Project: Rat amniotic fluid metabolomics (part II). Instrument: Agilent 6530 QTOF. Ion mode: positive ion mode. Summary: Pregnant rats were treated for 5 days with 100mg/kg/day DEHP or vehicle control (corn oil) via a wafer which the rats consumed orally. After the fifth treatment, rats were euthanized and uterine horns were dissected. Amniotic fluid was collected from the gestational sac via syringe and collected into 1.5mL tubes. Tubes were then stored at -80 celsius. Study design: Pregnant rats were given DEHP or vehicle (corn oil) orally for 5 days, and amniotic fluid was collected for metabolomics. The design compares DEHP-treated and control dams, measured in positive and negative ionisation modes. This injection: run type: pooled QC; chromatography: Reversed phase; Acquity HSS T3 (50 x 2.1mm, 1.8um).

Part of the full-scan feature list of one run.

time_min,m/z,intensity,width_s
22.86,189.129,4.9e3,4
22.86,661.467,4.3e3,5
22.86,763.566,4.1e3,3
22.87,225.184,4.5e3,11
22.87,145.955,1.4e4,3
22.87,186.982,1.3e4,3
22.87,99.970,1.2e4,3
22.87,167.013,1.1e4,3
22.87,140.995,1.1e4,3
22.87,316.217,6.8e3,2
22.87,873.575,5.7e3,6
22.87,116.986,5.3e3,3
22.87,101.965,4.4e3,2
22.87,213.639,4.2e3,2
22.88,365.267,2.8e4,4
22.89,836.542,2.8e4,6
22.89,891.701,8.3e3,19
22.90,575.461,2.7e4,3
22.90,557.405,2.1e4,3
22.90,459.345,1.9e4,5
22.90,838.557,1.8e4,7
22.90,735.522,1.2e4,3
22.90,431.349,1.2e4,5
22.90,861.553,1.2e4,7
22.90,579.485,1.1e4,3
22.90,611.432,1.1e4,12
22.90,876.546,1.0e4,4
22.90,383.210,9.6e3,5
22.90,779.545,9.2e3,3
22.90,503.379,9.0e3,4
22.90,814.559,8.7e3,9
22.90,566.437,8.5e3,7
22.90,461.356,8.0e3,9
22.90,695.483,8.0e3,7
22.90,823.572,7.9e3,4
22.90,586.415,7.6e3,11
22.90,868.549,6.6e3,5
22.90,643.438,5.9e3,8
22.90,522.397,5.9e3,6
22.90,627.465,5.9e3,6
22.90,858.580,5.8e3,4
22.90,796.546,5.2e3,12
22.90,740.459,5.0e3,2
22.90,867.599,4.7e3,3
22.90,650.438,4.7e3,5
22.90,530.365,4.6e3,3
22.90,429.327,4.4e3,5
22.90,277.216,4.1e3,5
22.90,894.553,4.0e3,8
22.90,353.240,4.0e3,4
22.91,283.264,2.6e4,4
22.91,487.322,2.4e4,8
22.91,364.210,2.4e4,4
22.91,175.015,2.4e4,2
22.91,647.467,2.2e4,3
22.91,537.408,2.1e4,3
22.91,862.558,2.0e4,4
22.91,852.538,1.9e4,4
22.91,691.500,1.7e4,3
22.91,267.267,1.4e4,3
22.91,435.344,1.4e4,5
22.91,569.419,1.4e4,10
22.91,625.445,1.3e4,4
22.91,854.550,1.2e4,4
22.91,923.668,1.2e4,4
22.91,525.374,1.1e4,3
22.91,378.201,1.1e4,3
22.91,780.545,1.1e4,4
22.91,573.435,8.9e3,5
22.91,840.572,8.8e3,4
22.91,339.279,8.0e3,4
22.91,505.371,7.9e3,4
22.91,719.485,7.6e3,3
22.91,830.557,7.5e3,5
22.91,419.344,6.9e3,5
22.91,444.327,6.6e3,3
22.91,549.418,6.4e3,8
22.91,325.205,6.0e3,5
22.91,782.556,5.9e3,4
22.91,282.273,5.8e3,6
22.91,856.569,5.8e3,4
22.91,368.213,5.7e3,8
22.91,265.251,5.6e3,4
22.91,669.467,5.6e3,7
22.91,832.568,5.0e3,4
22.91,925.518,5.0e3,4
22.91,346.260,4.8e3,4
22.91,808.565,4.6e3,4
22.91,483.349,4.5e3,4
22.91,850.533,4.5e3,10
22.91,504.369,4.4e3,3
22.91,548.400,4.4e3,2
22.91,886.565,4.4e3,5
22.91,167.066,4.3e3,6
22.91,410.217,4.3e3,3
22.91,305.244,4.2e3,7
22.92,279.159,2.5e4,2
22.92,427.341,2.4e4,3
22.92,679.514,1.7e4,3
22.92,422.323,1.7e4,2
22.92,367.220,1.5e4,5
22.92,317.249,1.5e4,3
22.92,578.477,1.5e4,6
22.92,567.412,1.4e4,4
22.92,531.362,1.1e4,5
22.92,477.363,9.1e3,3
22.92,149.023,7.1e3,2
22.92,494.382,6.6e3,9
22.92,609.432,6.3e3,10
22.92,251.199,5.9e3,4
22.92,798.533,5.9e3,3
22.92,758.555,5.4e3,4
22.92,693.482,5.2e3,10
22.92,834.539,5.1e3,8
22.92,606.449,4.9e3,5
22.92,822.564,4.9e3,4
22.92,846.561,4.5e3,12
22.92,881.747,4.4e3,14
22.92,813.563,4.0e3,7
22.92,907.689,4.0e3,11
22.92,721.497,4.0e3,11
22.92,621.461,4.0e3,5
22.92,339.185,2.3e4,6
22.92,775.514,1.7e4,2
22.92,697.482,1.4e4,3
22.92,450.363,1.2e4,4
22.92,74.097,1.1e4,4
22.92,639.463,1.1e4,5
22.92,571.429,1.0e4,16
22.92,523.427,8.9e3,4
22.92,301.142,8.8e3,10
22.92,828.540,8.1e3,4
22.92,880.567,7.6e3,5
22.92,645.444,5.9e3,5
22.92,882.579,5.5e3,7
22.92,892.696,5.3e3,20
22.92,608.435,5.2e3,8
22.92,655.447,5.1e3,10
22.92,582.394,4.4e3,9
22.92,641.459,4.3e3,11
22.92,898.593,4.2e3,5
22.93,57.070,8.3e3,6
22.93,933.709,7.8e3,17
22.93,293.247,7.5e3,3
22.93,613.269,7.0e3,9
22.93,384.207,6.5e3,6
22.93,71.086,5.1e3,6
22.93,687.476,5.0e3,4
22.93,596.459,4.2e3,3
22.94,453.336,1.3e4,13
22.94,181.622,9.7e3,4
22.94,583.256,8.7e3,13
22.94,654.473,6.7e3,2
22.94,481.356,5.0e3,4
22.95,411.251,2.0e4,4
22.95,371.227,1.9e4,3
22.95,349.271,6.6e3,6
22.95,295.680,4.6e3,3
22.95,161.111,4.5e3,3
22.96,389.201,6.3e3,3
22.96,503.393,4.2e3,5
22.97,167.014,1.5e4,5
22.97,599.464,2.6e4,6
22.97,497.361,2.4e4,9
22.97,186.981,1.9e4,6
22.97,168.983,1.8e4,20
22.97,116.986,7.9e3,6
22.97,687.482,5.5e3,6
22.97,336.219,5.0e3,4
22.97,267.179,4.1e3,3
22.97,738.483,3.9e3,6
22.98,473.360,3.1e4,9
22.98,99.970,1.9e4,6
22.98,140.995,1.7e4,6
22.98,547.430,8.4e3,5
22.98,142.991,6.0e3,6
22.98,174.958,5.5e3,6
22.98,129.979,5.4e3,7
22.98,213.640,4.7e3,6
22.99,145.955,2.1e4,6
22.99,309.211,1.9e4,3
22.99,350.238,1.7e4,2
22.99,409.238,1.6e4,3
22.99,469.361,8.5e3,3
22.99,101.965,7.2e3,6
22.99,672.443,6.0e3,3
22.99,141.962,5.8e3,7
22.99,175.622,4.8e3,3
23.00,639.457,1.1e4,5
23.00,650.423,8.2e3,4
23.00,628.417,7.2e3,4
23.00,570.421,5.6e3,11
23.00,567.406,5.5e3,3
23.00,531.351,5.1e3,5
23.00,641.473,4.3e3,5
23.01,358.308,9.3e3,3
23.01,584.389,8.7e3,3
23.01,812.544,8.1e3,3
23.01,433.364,8.0e3,4
23.01,445.362,7.7e3,6
23.01,573.446,6.7e3,4
23.01,523.420,5.8e3,6
23.01,499.371,5.7e3,6
23.01,655.429,5.7e3,4
23.02,347.228,2.4e4,3
23.02,651.416,2.2e4,4
23.02,317.225,2.0e4,4
23.02,279.231,1.9e4,10
23.02,451.375,1.5e4,4
23.02,644.414,1.2e4,4
23.02,365.202,1.2e4,3
23.02,575.457,1.2e4,4
23.02,251.201,9.4e3,4
23.02,649.421,8.2e3,6
23.02,540.363,7.9e3,3
23.02,174.117,6.7e3,3
23.02,790.557,5.9e3,4
23.02,269.248,5.3e3,3
23.02,794.535,4.8e3,5
23.02,98.962,4.0e3,5
23.02,496.339,9.9e3,3
23.03,493.212,1.9e4,4
23.03,512.861,1.2e4,3
23.03,772.545,6.4e3,3
23.04,419.744,1.4e4,4
23.04,476.241,1.3e4,2
23.04,416.274,6.6e3,5
23.04,925.630,5.2e3,5
23.05,494.353,6.4e3,3
23.06,670.455,5.8e3,4
23.07,858.487,6.2e3,4
23.07,518.230,2.7e4,4
23.07,855.473,2.6e4,4
23.07,787.563,2.2e4,4
23.07,450.355,1.1e4,4
23.07,532.210,1.1e4,6
23.07,60.085,7.5e3,5
23.07,873.450,5.7e3,5
23.07,819.513,5.6e3,4
23.07,801.540,4.9e3,6
23.07,301.142,4.5e3,8
23.07,875.450,4.4e3,5
23.07,951.442,4.2e3,5
23.07,684.524,4.1e3,2
23.07,801.012,4.1e3,5
23.07,854.535,4.0e3,6
23.08,57.073,3.0e4,7
23.08,787.551,2.1e4,5
23.08,367.334,1.0e4,3
23.08,645.278,1.0e4,5
23.08,626.880,8.2e3,5
23.08,267.268,7.6e3,4
23.08,583.245,6.9e3,5
23.08,781.532,5.9e3,5
23.08,819.503,5.5e3,4
23.08,815.538,5.0e3,6
23.08,810.542,4.9e3,5
23.09,824.561,5.6e3,5
23.09,815.551,5.3e3,13
23.09,431.341,4.9e3,5
23.10,613.376,2.4e4,4
23.10,607.889,1.7e4,6
23.10,597.901,1.2e4,6
23.10,883.476,1.1e4,4
23.10,626.888,8.7e3,6
23.10,820.532,7.8e3,4
23.10,842.569,5.9e3,5
23.10,689.484,5.0e3,4
23.10,627.524,4.9e3,6
23.11,780.532,1.1e4,4
23.11,608.383,6.8e3,5
23.11,925.612,4.9e3,6
23.11,627.513,4.7e3,5
23.11,181.161,4.0e3,2
23.11,683.956,3.9e3,5
23.12,708.494,3.0e4,4
23.12,658.446,1.7e4,3
23.12,612.872,8.4e3,5
23.12,772.542,8.3e3,9
23.12,671.460,8.3e3,6
23.12,853.525,6.7e3,4
23.12,518.838,6.6e3,4
23.12,698.474,6.1e3,4
23.12,670.447,5.4e3,3
23.12,672.455,5.0e3,6
23.12,773.535,4.7e3,3
23.12,697.978,4.2e3,6
23.12,411.257,2.5e4,3
23.12,519.392,1.6e4,3
23.12,568.378,1.6e4,3
23.12,411.757,5.3e3,5
23.12,596.481,4.6e3,6
23.13,420.240,1.8e4,2
23.13,419.743,1.6e4,3
23.13,317.106,7.5e3,5
23.13,200.083,6.9e3,5
23.13,179.110,6.8e3,3
23.13,601.890,5.9e3,4
23.14,358.132,2.6e4,5
23.14,513.368,1.6e4,3
23.14,653.428,1.2e4,4
23.14,512.363,6.5e3,4
23.14,651.424,6.3e3,5
23.14,144.019,5.3e3,4
23.14,246.007,5.0e3,5
23.15,281.247,2.7e4,5
23.15,538.423,1.7e4,3
23.15,263.236,1.1e4,3
23.15,187.622,1.1e4,2
23.15,299.257,9.1e3,6
23.15,397.293,7.6e3,5
23.15,167.610,7.4e3,2
23.15,318.233,6.6e3,3
23.15,282.255,6.0e3,6
23.15,450.357,4.8e3,4
23.15,646.432,4.3e3,3
23.15,689.495,4.0e3,4
23.16,843.607,1.3e4,4
23.16,523.432,6.9e3,2
23.16,309.244,6.7e3,3
23.16,503.400,5.5e3,4
23.16,661.462,4.5e3,3
23.17,731.477,2.0e4,4
23.17,518.235,2.0e4,4
23.17,431.348,1.5e4,3
23.17,357.255,1.3e4,4
23.17,560.407,9.8e3,3
23.17,517.386,8.9e3,4
23.17,577.477,7.3e3,5
23.17,734.478,4.8e3,4
23.17,562.410,4.3e3,4
23.17,795.537,4.0e3,6
23.17,997.766,3.9e3,3
23.17,695.487,3.9e3,7
23.17,545.417,3.1e4,5
23.17,633.442,1.7e4,4
23.17,613.419,1.6e4,3
23.17,575.465,1.5e4,4
23.17,615.451,1.5e4,4
23.17,845.563,1.5e4,3
23.17,641.471,1.2e4,3
23.17,543.401,1.1e4,4
23.17,369.232,9.7e3,4
23.17,591.458,9.3e3,3
23.17,880.568,8.9e3,3
23.17,525.392,8.6e3,7
23.17,719.523,8.1e3,3
23.17,864.577,7.5e3,3
23.17,417.752,7.2e3,5
23.17,929.710,6.8e3,3
23.17,639.451,6.6e3,4
23.17,629.472,6.4e3,3
23.17,541.376,6.4e3,5
23.17,593.472,6.1e3,3
23.17,697.498,5.8e3,3
23.17,499.376,5.2e3,5
23.17,933.707,5.1e3,3
23.17,329.243,5.1e3,2
23.17,557.447,5.0e3,3
23.17,834.546,5.0e3,5
23.17,483.343,4.9e3,3
23.17,780.547,4.7e3,4
23.17,862.552,4.4e3,16
23.17,869.557,4.2e3,3
23.17,471.224,4.2e3,4
23.17,473.358,4.1e3,3
23.17,892.684,4.0e3,4
23.17,380.225,3.9e3,4
23.17,355.250,3.9e3,3
23.18,182.630,2.0e4,4
23.18,382.226,1.6e4,3
23.18,435.381,1.3e4,3
23.18,601.474,1.0e4,11
23.18,586.415,7.7e3,4
23.18,587.422,6.1e3,3
23.18,203.143,6.0e3,4
23.18,569.415,4.6e3,4
23.18,162.116,4.0e3,3
23.19,790.557,2.1e4,3
23.19,455.349,9.8e3,6
23.19,571.432,9.1e3,7
23.19,405.300,4.0e3,3
23.20,564.437,1.0e4,4
23.20,589.438,5.7e3,6
23.21,601.895,1.6e4,4
23.22,793.535,2.4e4,3
23.22,631.277,7.5e3,4
23.22,705.004,6.9e3,4
23.22,345.279,6.2e3,2
23.22,802.530,4.0e3,3
23.22,299.139,2.3e4,3
23.22,605.237,2.2e4,4
23.22,583.755,1.7e4,3
23.22,867.372,1.7e4,3
23.22,607.253,1.3e4,4
23.22,315.135,1.2e4,4
23.22,858.526,8.1e3,2
23.22,397.754,6.4e3,4
23.22,285.123,6.3e3,3
23.22,913.414,6.1e3,2
